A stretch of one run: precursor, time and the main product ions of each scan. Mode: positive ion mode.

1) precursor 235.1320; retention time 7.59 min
113.0606|54.79
135.0995|12.94
151.1668|11.78
165.0931|18.01
167.0408|98.88
175.1180|8.37
179.1197|30.22
189.2393|12.19
191.1650|7.68
217.1544|100.00

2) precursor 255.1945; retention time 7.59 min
109.1007|21.48
177.1633|18.42
179.1425|13.56
191.1788|40.55
195.0646|13.85
195.1373|33.40
209.1890|15.52
219.1736|41.02
223.0959|12.61
237.1841|100.00

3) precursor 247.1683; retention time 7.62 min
135.0799|5.77
149.0592|15.03
149.0956|5.19
163.1113|6.65
177.0904|22.94
191.1060|27.76
201.1267|16.85
229.1215|5.49
229.1578|15.94
247.1681|100.00

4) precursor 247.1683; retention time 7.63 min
125.1036|9.48
149.1192|15.47
175.1307|7.06
177.1185|36.82
189.1650|19.25
191.1537|89.89
201.1325|23.62
203.2179|11.02
219.1326|18.97
229.1691|100.00

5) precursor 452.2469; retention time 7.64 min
97.0870|26.97
98.9982|48.92
111.0725|25.24
113.1378|49.52
115.1508|22.04
123.1299|35.02
392.3629|30.66
394.2789|32.24
434.2826|100.00
435.2542|78.93

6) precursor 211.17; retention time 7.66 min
95.1214|7.46
109.1275|24.54
111.1279|6.93
123.0957|19.91
127.1527|16.48
137.1798|11.71
141.0898|19.15
155.0531|11.76
165.1672|100.00
193.1735|45.95

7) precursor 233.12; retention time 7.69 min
135.0756|50.54
149.0662|34.96
163.0934|59.18
175.1599|11.04
177.1326|30.79
187.1670|20.79
189.0532|8.76
191.2256|21.83
205.1753|55.86
215.1402|100.00

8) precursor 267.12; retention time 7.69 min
98.9836|100.00
109.1006|4.62
119.0487|13.44
121.1007|4.08
123.0799|4.16
149.0594|4.51
155.0463|15.04
169.0854|5.11
211.1088|5.29
249.1839|6.88

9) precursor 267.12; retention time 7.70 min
99.0195|7.26
121.0831|6.24
123.0889|5.47
155.0302|21.03
169.0775|5.88
209.1759|7.59
211.1181|100.00
221.2721|4.24
231.1998|16.63
249.2060|48.73

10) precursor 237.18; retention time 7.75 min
137.0592|5.93
149.0593|6.33
177.1632|8.04
179.1425|7.67
181.0490|16.22
193.0853|21.69
209.0801|100.00
219.1378|6.34
219.1737|17.91
237.1838|74.32

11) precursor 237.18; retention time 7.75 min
109.0921|6.23
121.0265|11.11
149.0539|6.29
177.1524|14.84
179.1450|10.73
181.2162|4.79
193.0875|9.59
201.2413|6.14
209.1458|15.03
219.1625|100.00

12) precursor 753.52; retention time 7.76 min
133.0851|15.26
171.1430|4.68
177.1108|4.06
277.2110|4.02
278.2205|5.53
376.2578|68.41
377.2608|100.00
378.2638|60.99
465.9754|3.74
618.2021|3.71

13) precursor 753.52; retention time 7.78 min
376.2750|59.96
377.2823|100.00
378.2560|58.01
692.5312|1.12
693.5225|5.81
735.4447|2.84
736.4949|7.48

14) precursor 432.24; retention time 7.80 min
105.1269|1.84
267.0819|5.00
281.1218|3.97
369.2486|5.28
386.3043|3.64
387.1935|100.00
397.2649|4.80
414.2699|12.56
415.1997|22.78
423.9327|4.19

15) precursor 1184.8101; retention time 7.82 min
643.1334|14.58
834.1507|14.54
835.7123|20.86
883.5796|17.82
989.4597|23.50
1097.9148|15.53
1138.9741|14.94
1140.8035|42.14
1142.5909|24.57
1167.8308|100.00

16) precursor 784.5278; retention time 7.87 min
398.2610|16.93
408.3585|24.24
409.3594|73.93
599.4576|22.92
683.4320|17.19
697.4767|17.43
754.2610|37.40
755.0698|100.00
766.4839|67.43
767.4433|49.44

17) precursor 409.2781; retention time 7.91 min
123.1046|8.76
255.1399|8.28
309.2499|7.68
335.2563|9.73
349.3048|16.07
351.3289|17.88
363.3627|11.38
391.2882|100.00
392.3293|40.13
394.3591|13.33

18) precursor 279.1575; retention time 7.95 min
123.0728|1.21
149.0043|21.47
195.1264|1.47
203.2393|1.55
205.0289|100.00
221.1207|2.04
223.2150|1.32
233.1152|1.92
243.2044|1.83
261.1541|11.11

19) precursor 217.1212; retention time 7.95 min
95.0797|27.80
133.1692|14.99
135.0891|18.17
155.2034|13.81
159.1004|18.48
161.1172|51.05
173.0719|14.32
175.1152|52.89
189.1553|100.00
199.1840|82.38

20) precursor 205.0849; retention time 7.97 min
97.0754|2.14
123.1405|5.52
135.1115|39.09
137.0933|3.29
149.0475|100.00
159.1058|8.58
161.1884|3.13
163.1992|28.25
177.1617|52.64
187.1263|41.99

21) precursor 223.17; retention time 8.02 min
123.0403|9.28
139.0736|12.16
147.1448|11.51
149.1261|10.27
153.0444|10.98
163.1515|10.36
165.1266|18.59
167.0970|15.49
177.1360|11.61
205.1650|100.00

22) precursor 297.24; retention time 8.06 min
95.0849|24.73
109.1006|60.74
121.1007|20.24
123.1163|28.81
137.0956|37.96
147.0799|24.18
149.1319|34.96
175.0748|29.08
261.2205|20.06
279.2305|100.00

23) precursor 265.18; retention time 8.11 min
123.1275|16.16
149.1086|13.98
151.1738|11.65
189.1696|13.96
205.1661|11.85
207.2105|13.40
219.1302|28.91
229.1952|20.84
233.1013|15.15
247.2309|100.00

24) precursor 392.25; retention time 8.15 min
207.1122|24.76
224.1387|14.15
290.1849|3.35
291.1693|1.59
308.1956|100.00
374.2424|35.50
392.2530|2.57

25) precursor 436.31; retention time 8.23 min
204.0986|6.58
352.1892|9.09
373.3216|7.82
376.2986|30.18
377.2735|100.00
378.3951|27.83
391.3222|11.69
401.3502|6.26
418.2275|62.21
419.2073|40.09

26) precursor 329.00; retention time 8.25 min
175.0067|13.75
177.0905|5.87
199.0872|11.14
250.9990|47.41
253.0401|100.00
293.2263|6.63
294.2010|5.96
310.1970|8.75
311.2179|19.36
312.2722|5.80

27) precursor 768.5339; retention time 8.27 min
308.2792|1.27
376.4178|39.87
392.4544|16.26
393.3852|59.28
465.1729|2.71
467.4431|1.80
627.5770|2.53
751.5237|100.00

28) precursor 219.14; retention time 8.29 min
56.9791|16.03
135.1244|34.66
149.1142|32.61
161.1953|13.20
163.1386|32.20
173.1940|11.61
177.2160|18.56
191.1313|50.47
192.1281|44.96
201.1843|100.00

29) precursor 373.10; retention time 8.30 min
251.1353|12.29
271.2039|12.16
289.1587|13.34
299.3713|19.93
313.2229|26.55
316.2766|11.91
317.2267|57.76
327.3370|15.93
355.2941|100.00
356.2929|35.75

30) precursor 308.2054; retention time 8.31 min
95.0849|2.08
102.0904|6.36
109.1005|3.08
125.0958|1.84
207.1120|100.00
224.1386|60.49
225.1228|4.71
281.1167|6.16
290.1876|6.44
291.1693|3.77

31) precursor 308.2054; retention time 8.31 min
206.0304|5.84
207.0818|100.00
224.2405|38.60
225.1497|11.42
252.2954|10.35
253.1646|6.95
262.3080|6.57
272.1251|12.15
290.2245|70.85
291.2305|46.78

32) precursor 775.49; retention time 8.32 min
382.2062|1.64
398.2393|57.91
399.2429|100.00
400.2456|58.64

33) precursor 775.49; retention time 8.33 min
398.2646|62.74
399.2657|100.00
400.2703|57.42
745.7664|1.73
757.5092|2.62
758.6289|1.01

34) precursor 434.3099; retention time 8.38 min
123.0657|4.39
227.1693|3.82
332.3534|5.12
334.6786|5.10
350.2800|5.34
376.3038|100.00
389.3433|7.90
416.4258|33.11
417.3769|24.57
425.8745|3.67

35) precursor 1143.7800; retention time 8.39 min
537.2999|74.07
637.0726|43.40
869.4062|34.39
917.4718|36.10
925.8102|42.87
955.7225|57.53
992.7349|78.69
1083.2146|100.00
1086.5636|37.91
1127.0576|63.92

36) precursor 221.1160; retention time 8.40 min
137.0592|26.03
147.0799|11.33
151.0748|11.79
151.1111|7.22
165.0540|47.68
165.0906|9.24
175.1112|12.55
179.1060|26.86
193.1216|33.13
221.1165|100.00

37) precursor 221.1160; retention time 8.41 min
109.1165|1.79
135.0631|3.71
137.1463|4.43
161.1530|4.12
163.0819|6.94
165.0829|100.00
175.2051|4.67
179.1678|9.30
193.1147|21.11
203.1328|52.93

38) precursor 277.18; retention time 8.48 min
137.1021|5.68
149.0924|8.84
155.1020|21.26
165.1080|6.12
193.1177|4.32
221.1538|100.00
231.2397|4.28
249.2037|7.77
259.2025|89.55
277.1777|11.17

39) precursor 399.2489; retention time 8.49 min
199.0743|15.34
225.0897|1.08
299.1685|100.00
343.1805|2.40
381.2573|1.74
399.2481|3.50

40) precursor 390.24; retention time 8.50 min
223.1375|3.90
288.2125|1.26
306.2026|100.00
307.1641|16.71
362.2496|5.20
372.2848|4.84

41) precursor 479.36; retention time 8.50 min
102.1272|79.54
103.1304|31.01
163.0514|5.31
179.0461|6.60
193.0612|8.30
308.1955|100.00
367.2683|4.72
374.2428|42.72
392.2523|29.88
423.1309|7.34

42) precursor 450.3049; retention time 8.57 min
376.2513|5.89
377.3316|6.62
390.1629|2.40
392.2116|100.00
404.4514|2.39
405.2961|2.63
415.3090|1.70
431.3465|2.92
432.3461|16.20
433.2222|29.79

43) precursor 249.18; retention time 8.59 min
127.1014|43.19
135.0997|13.27
149.0863|16.19
175.1801|13.65
179.0930|11.72
191.1401|8.94
193.1389|14.38
203.1551|9.05
207.1809|6.93
231.1927|100.00

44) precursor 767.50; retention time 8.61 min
308.2515|3.07
374.2025|10.24
376.3448|12.52
392.2488|100.00
392.9567|2.51
648.4457|7.43
737.2465|18.12
749.4598|11.79
750.4499|24.46
758.7509|11.81

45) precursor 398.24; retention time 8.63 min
299.2780|14.01
335.2997|13.23
338.3335|14.16
352.3735|12.55
353.2426|25.84
362.3436|7.56
363.3129|17.60
366.2823|14.45
380.2390|100.00
381.2234|45.03

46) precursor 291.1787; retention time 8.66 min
149.1364|11.94
151.0885|7.56
169.1164|21.35
179.0253|28.42
221.1838|17.65
235.0903|100.00
245.1186|7.32
249.2493|6.18
263.2394|6.75
273.1749|64.36

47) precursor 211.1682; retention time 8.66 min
95.0849|8.94
97.1005|4.58
109.1006|16.06
123.0799|9.48
123.1163|7.82
127.0748|11.88
137.0956|4.32
141.0905|8.41
165.1631|17.75
211.1685|100.00

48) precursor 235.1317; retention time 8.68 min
149.0592|24.98
151.0749|28.03
161.0954|18.20
165.0904|41.23
179.0695|37.91
179.1060|22.59
189.1268|49.96
217.1216|100.00
217.1582|15.85
235.1323|83.40

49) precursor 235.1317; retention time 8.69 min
97.1010|12.98
135.0724|15.89
151.1324|21.66
165.1163|33.45
175.1467|9.42
179.1188|32.64
189.1501|11.31
193.1745|13.02
207.2058|11.35
217.1364|100.00

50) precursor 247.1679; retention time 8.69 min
135.0800|13.26
149.0592|21.74
149.0956|12.26
163.1112|16.09
173.0954|14.75
177.0903|46.63
191.1060|50.10
201.1267|29.15
229.1579|20.30
247.1682|100.00

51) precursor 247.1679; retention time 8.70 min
149.0811|13.96
163.1974|6.73
175.0941|8.91
177.0838|41.31
189.1442|16.39
191.1039|89.01
201.1095|34.67
203.1235|8.93
219.1480|26.07
229.1223|100.00

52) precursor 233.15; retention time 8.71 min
135.0859|64.16
149.0708|47.97
163.1464|54.10
175.2047|12.29
177.1556|36.08
187.2193|12.49
189.2080|11.77
191.1507|23.90
205.1625|32.50
215.1622|100.00

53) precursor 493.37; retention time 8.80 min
102.1272|100.00
135.0800|1.75

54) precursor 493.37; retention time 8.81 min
375.1833|7.13
381.2643|14.54
392.2693|100.00
433.4042|11.39
435.3636|14.88
447.1887|7.20
448.2931|18.04
475.3527|57.87
476.3278|23.71
485.0077|8.96

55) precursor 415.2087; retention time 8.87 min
91.0721|2.84
119.0480|100.00
127.0135|6.43
133.0221|5.41
247.1659|1.94
277.0728|5.99
279.1489|2.97
295.0637|21.09
299.2128|1.94
397.2473|5.53

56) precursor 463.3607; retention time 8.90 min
91.0536|3.38
123.0801|3.35
123.1166|3.09
221.1511|3.21
275.0075|4.10
376.2581|100.00
405.2948|3.09
407.1001|13.24
418.3043|5.35
446.1772|27.37

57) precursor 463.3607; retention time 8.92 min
376.2781|100.00
387.3406|6.76
403.3205|6.05
405.3200|12.84
407.1715|27.39
417.3121|6.29
418.3587|12.35
427.3168|3.98
445.3098|53.71
446.2559|35.57

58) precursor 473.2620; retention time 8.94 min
315.2225|14.25
360.2579|18.35
361.2375|13.62
408.7622|12.21
417.2930|12.51
427.3692|30.81
428.4189|17.38
455.3681|16.49
456.2690|9.62
464.8448|100.00

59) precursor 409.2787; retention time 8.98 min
287.0808|6.52
309.3208|6.14
327.2536|13.65
335.3627|7.70
336.1924|14.99
363.3218|7.77
373.3960|10.83
391.2862|73.05
392.2675|100.00
394.3344|31.15

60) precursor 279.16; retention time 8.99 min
95.0848|3.65
109.1007|4.24
121.1007|4.50
123.1169|4.99
137.0958|12.81
149.0228|100.00
149.0596|7.97
151.1110|4.53
261.2204|9.74
279.1630|4.71

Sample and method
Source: Homo sapiens
Instrument: LTQ Orbitrap Velos
Time: 24 h
Method: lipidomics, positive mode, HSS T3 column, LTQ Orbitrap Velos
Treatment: mock infection
Material: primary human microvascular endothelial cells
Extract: MPLEx chloroform phase (lipids)
Dataset: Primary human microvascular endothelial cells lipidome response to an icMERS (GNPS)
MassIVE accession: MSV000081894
